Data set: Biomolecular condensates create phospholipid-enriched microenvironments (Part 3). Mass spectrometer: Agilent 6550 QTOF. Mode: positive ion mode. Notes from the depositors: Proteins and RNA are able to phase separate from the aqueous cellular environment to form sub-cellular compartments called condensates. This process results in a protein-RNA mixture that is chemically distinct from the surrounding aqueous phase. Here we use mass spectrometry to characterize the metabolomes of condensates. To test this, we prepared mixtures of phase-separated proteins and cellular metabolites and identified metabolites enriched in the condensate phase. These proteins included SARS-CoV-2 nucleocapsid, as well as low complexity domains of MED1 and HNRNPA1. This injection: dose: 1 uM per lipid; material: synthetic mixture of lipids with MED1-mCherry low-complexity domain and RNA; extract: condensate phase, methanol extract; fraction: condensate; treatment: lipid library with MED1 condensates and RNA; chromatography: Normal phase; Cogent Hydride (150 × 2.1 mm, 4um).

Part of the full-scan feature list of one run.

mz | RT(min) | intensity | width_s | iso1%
219.174 | 1.11 | 1.6e4 | 4 | -
215.128 | 1.11 | 1.5e4 | 4 | -
584.473 | 1.13 | 2.9e4 | 4 | -
598.489 | 1.13 | 2.8e4 | 5 | -
299.222 | 1.13 | 2.8e4 | 26 | -
287.226 | 1.13 | 1.9e4 | 7 | -
556.443 | 1.15 | 4.3e4 | 4 | -
623.328 | 1.15 | 4.2e4 | 9 | -
431.235 | 1.15 | 3.6e4 | 7 | -
518.339 | 1.15 | 3.5e4 | 9 | -
570.457 | 1.15 | 3.3e4 | 4 | -
161.096 | 1.18 | 2.0e4 | 15 | -
239.158 | 1.20 | 3.2e4 | 21 | -
370.259 | 1.20 | 3.1e4 | 42 | -
195.138 | 1.20 | 3.0e4 | 42 | -
421.336 | 1.20 | 2.6e4 | 29 | -
314.271 | 1.20 | 2.2e4 | 17 | -
251.200 | 1.20 | 2.1e4 | 17 | -
322.295 | 1.20 | 2.1e4 | 15 | -
353.304 | 1.20 | 1.9e4 | 19 | -
775.593 | 1.20 | 1.9e4 | 12 | -
305.271 | 1.20 | 1.8e4 | 13 | -
209.156 | 1.21 | 4.6e4 | 42 | -
241.181 | 1.21 | 4.5e4 | 42 | -
368.255 | 1.21 | 3.8e4 | 40 | -
129.065 | 1.21 | 3.5e4 | 13 | -
213.149 | 1.21 | 3.3e4 | 42 | -
257.176 | 1.21 | 2.9e4 | 25 | -
901.238 | 1.21 | 2.8e4 | 5 | -
149.060 | 1.21 | 2.7e4 | 26 | -
355.285 | 1.21 | 2.4e4 | 24 | -
322.133 | 1.21 | 2.4e4 | 5 | -
229.144 | 1.21 | 2.2e4 | 17 | -
301.239 | 1.21 | 2.0e4 | 15 | -
211.133 | 1.21 | 2.0e4 | 14 | -
286.239 | 1.21 | 2.0e4 | 16 | -
308.280 | 1.21 | 1.9e4 | 14 | -
267.159 | 1.21 | 1.9e4 | 16 | -
227.164 | 1.23 | 4.1e4 | 42 | -
331.054 | 1.23 | 3.9e4 | 20 | -
271.191 | 1.23 | 3.4e4 | 42 | -
381.986 | 1.23 | 3.3e4 | 6 | -
246.171 | 1.23 | 2.4e4 | 19 | -
300.255 | 1.23 | 1.8e4 | 14 | -
344.281 | 1.23 | 1.8e4 | 14 | -
853.379 | 1.26 | 3.9e4 | 5 | -
767.407 | 1.26 | 2.2e4 | 4 | -
739.376 | 1.28 | 4.1e4 | 5 | -
918.374 | 1.28 | 1.3e4 | 6 | -
683.314 | 1.30 | 4.1e4 | 7 | -
219.174 | 1.30 | 2.7e4 | 9 | -
922.010 | 1.30 | 9.3e3 | 6 | -
264.197 | 1.30 | 6.5e3 | 6 | -
907.350 | 1.30 | 6.2e3 | 6 | -
607.391 | 1.31 | 1.7e4 | 6 | 46
1337.078 | 1.31 | 1.5e4 | 5 | 90
698.500 | 1.31 | 1.2e4 | 6 | -
753.356 | 1.31 | 1.1e4 | 5 | -
725.326 | 1.31 | 1.0e4 | 5 | -
670.468 | 1.31 | 1.0e4 | 6 | -
30.612 | 1.31 | 8.2e3 | 4 | -
221.153 | 1.31 | 5.9e3 | 5 | -
1342.926 | 1.33 | 4.5e4 | 6 | 90
611.365 | 1.33 | 3.1e4 | 7 | 50
623.386 | 1.33 | 3.0e4 | 6 | 44
655.284 | 1.33 | 2.8e4 | 6 | 33
902.898 | 1.33 | 2.3e4 | 6 | -
586.439 | 1.33 | 2.1e4 | 6 | 46
1325.899 | 1.33 | 1.7e4 | 5 | 88
627.251 | 1.33 | 1.6e4 | 5 | -
31.557 | 1.33 | 1.4e4 | 4 | -
31.497 | 1.33 | 1.3e4 | 4 | -
685.326 | 1.33 | 1.2e4 | 6 | -
679.449 | 1.33 | 1.1e4 | 5 | -
695.444 | 1.33 | 1.1e4 | 5 | -
657.297 | 1.33 | 1.0e4 | 5 | -
31.616 | 1.33 | 1.0e4 | 4 | -
708.511 | 1.33 | 1.0e4 | 6 | -
31.437 | 1.33 | 9.1e3 | 4 | -
622.261 | 1.33 | 8.3e3 | 5 | -
692.303 | 1.33 | 8.3e3 | 5 | -
30.553 | 1.33 | 8.2e3 | 4 | -
685.436 | 1.33 | 8.0e3 | 6 | -
697.295 | 1.33 | 7.0e3 | 4 | -
696.458 | 1.33 | 5.7e3 | 4 | -
943.421 | 1.34 | 3.0e4 | 9 | 61
546.400 | 1.34 | 1.5e4 | 4 | -
547.459 | 1.34 | 1.5e4 | 4 | -
1221.046 | 1.34 | 1.3e4 | 4 | 93
650.292 | 1.34 | 1.0e4 | 5 | -
575.489 | 1.34 | 9.7e3 | 4 | -
629.266 | 1.34 | 7.3e3 | 4 | -
758.030 | 1.34 | 6.7e3 | 4 | -
727.339 | 1.34 | 6.0e3 | 4 | -
278.212 | 1.34 | 5.5e3 | 5 | -
501.343 | 1.36 | 3.3e4 | 5 | -
159.067 | 1.36 | 3.0e4 | 5 | -
647.459 | 1.36 | 2.7e4 | 7 | 51
710.207 | 1.36 | 1.9e4 | 4 | -
583.388 | 1.36 | 1.7e4 | 5 | -
531.408 | 1.36 | 1.3e4 | 4 | -
634.419 | 1.36 | 8.7e3 | 4 | -
695.359 | 1.36 | 6.5e3 | 4 | -
325.310 | 1.36 | 6.5e3 | 5 | -
197.118 | 1.36 | 6.5e3 | 5 | -
356.317 | 1.36 | 6.3e3 | 5 | -
532.349 | 1.38 | 4.4e4 | 4 | 31
438.271 | 1.38 | 4.0e4 | 4 | -
457.286 | 1.38 | 2.8e4 | 5 | -
281.248 | 1.38 | 2.4e4 | 3 | -
279.231 | 1.38 | 1.4e4 | 4 | -
409.282 | 1.40 | 3.8e4 | 14 | -
767.507 | 1.43 | 3.7e4 | 4 | -
366.373 | 1.43 | 3.6e4 | 12 | -
427.248 | 1.43 | 3.5e4 | 9 | -
728.603 | 1.44 | 3.1e4 | 5 | -
407.301 | 1.44 | 2.2e4 | 13 | -
173.132 | 1.46 | 4.4e4 | 10 | -
668.350 | 1.46 | 3.0e4 | 6 | -
163.148 | 1.46 | 2.6e4 | 9 | -
181.158 | 1.46 | 2.3e4 | 14 | -
312.325 | 1.49 | 2.0e4 | 7 | -
133.049 | 1.51 | 2.8e4 | 10 | -
119.084 | 1.51 | 2.5e4 | 11 | -
284.294 | 1.51 | 2.4e4 | 9 | -
410.373 | 1.51 | 1.8e4 | 8 | -
256.262 | 1.51 | 1.8e4 | 9 | -
334.309 | 1.53 | 3.9e4 | 13 | -
191.179 | 1.53 | 3.2e4 | 9 | -
332.280 | 1.53 | 2.8e4 | 6 | -
263.235 | 1.53 | 2.7e4 | 7 | -
372.238 | 1.53 | 2.5e4 | 10 | -
348.289 | 1.53 | 2.3e4 | 11 | -
404.208 | 1.53 | 2.1e4 | 6 | -
319.293 | 1.53 | 2.0e4 | 7 | -
665.460 | 1.53 | 1.7e4 | 8 | -
801.553 | 1.53 | 1.7e4 | 12 | -
595.422 | 1.53 | 1.5e4 | 8 | -
354.228 | 1.54 | 3.9e4 | 5 | -
408.368 | 1.54 | 3.3e4 | 5 | -
249.184 | 1.54 | 3.3e4 | 4 | -
414.321 | 1.54 | 2.5e4 | 7 | -
405.356 | 1.54 | 2.2e4 | 6 | -
298.273 | 1.54 | 2.2e4 | 9 | -
274.165 | 1.54 | 2.1e4 | 9 | -
355.284 | 1.54 | 1.6e4 | 10 | -
412.387 | 1.54 | 1.4e4 | 6 | -
400.306 | 1.56 | 2.6e4 | 7 | -
296.258 | 1.56 | 2.4e4 | 7 | -
346.222 | 1.56 | 1.8e4 | 6 | -
233.102 | 1.56 | 1.8e4 | 9 | -
399.308 | 1.56 | 1.4e4 | 4 | -
121.050 | 1.56 | 1.3e4 | 8 | -
151.095 | 1.56 | 1.3e4 | 5 | -
363.310 | 1.58 | 3.6e4 | 5 | -
177.077 | 1.58 | 3.1e4 | 7 | -
237.220 | 1.58 | 2.1e4 | 11 | -
280.261 | 1.58 | 2.0e4 | 5 | -
290.160 | 1.58 | 1.7e4 | 8 | -
300.289 | 1.58 | 1.6e4 | 5 | -
337.203 | 1.58 | 1.4e4 | 4 | -
297.202 | 1.58 | 1.4e4 | 7 | -
428.382 | 1.58 | 1.1e4 | 6 | -
380.277 | 1.58 | 1.1e4 | 5 | -
392.311 | 1.58 | 1.1e4 | 5 | -
384.346 | 1.58 | 1.1e4 | 4 | -
252.239 | 1.58 | 9.9e3 | 4 | -
480.425 | 1.59 | 3.2e4 | 4 | -
564.446 | 1.59 | 2.1e4 | 4 | -
396.261 | 1.59 | 2.1e4 | 4 | -
89.069 | 1.59 | 1.7e4 | 9 | -
336.203 | 1.59 | 1.7e4 | 7 | -
930.191 | 1.59 | 1.4e4 | 5 | -
258.241 | 1.59 | 1.4e4 | 4 | -
332.204 | 1.59 | 1.1e4 | 7 | -
444.379 | 1.61 | 4.0e4 | 19 | 32
444.333 | 1.61 | 3.5e4 | 5 | -
240.195 | 1.61 | 3.4e4 | 7 | -
242.211 | 1.61 | 3.2e4 | 14 | -
175.147 | 1.61 | 3.0e4 | 8 | -
109.100 | 1.61 | 2.9e4 | 11 | -
384.311 | 1.61 | 2.7e4 | 11 | -
255.229 | 1.61 | 2.1e4 | 10 | -
267.161 | 1.61 | 2.0e4 | 5 | -
382.295 | 1.61 | 2.0e4 | 6 | -
211.132 | 1.61 | 2.0e4 | 9 | -
122.096 | 1.61 | 2.0e4 | 11 | -
267.196 | 1.61 | 1.9e4 | 5 | -
229.145 | 1.61 | 1.7e4 | 6 | -
291.261 | 1.61 | 1.6e4 | 8 | -
320.205 | 1.61 | 1.5e4 | 6 | -
354.232 | 1.61 | 1.5e4 | 5 | -
387.323 | 1.61 | 1.5e4 | 7 | -
354.287 | 1.61 | 1.4e4 | 7 | -
200.128 | 1.61 | 1.4e4 | 4 | -
243.160 | 1.61 | 1.3e4 | 6 | -
249.220 | 1.61 | 1.2e4 | 6 | -
151.110 | 1.61 | 1.2e4 | 5 | -
219.173 | 1.61 | 1.2e4 | 6 | -
235.168 | 1.61 | 1.1e4 | 8 | -
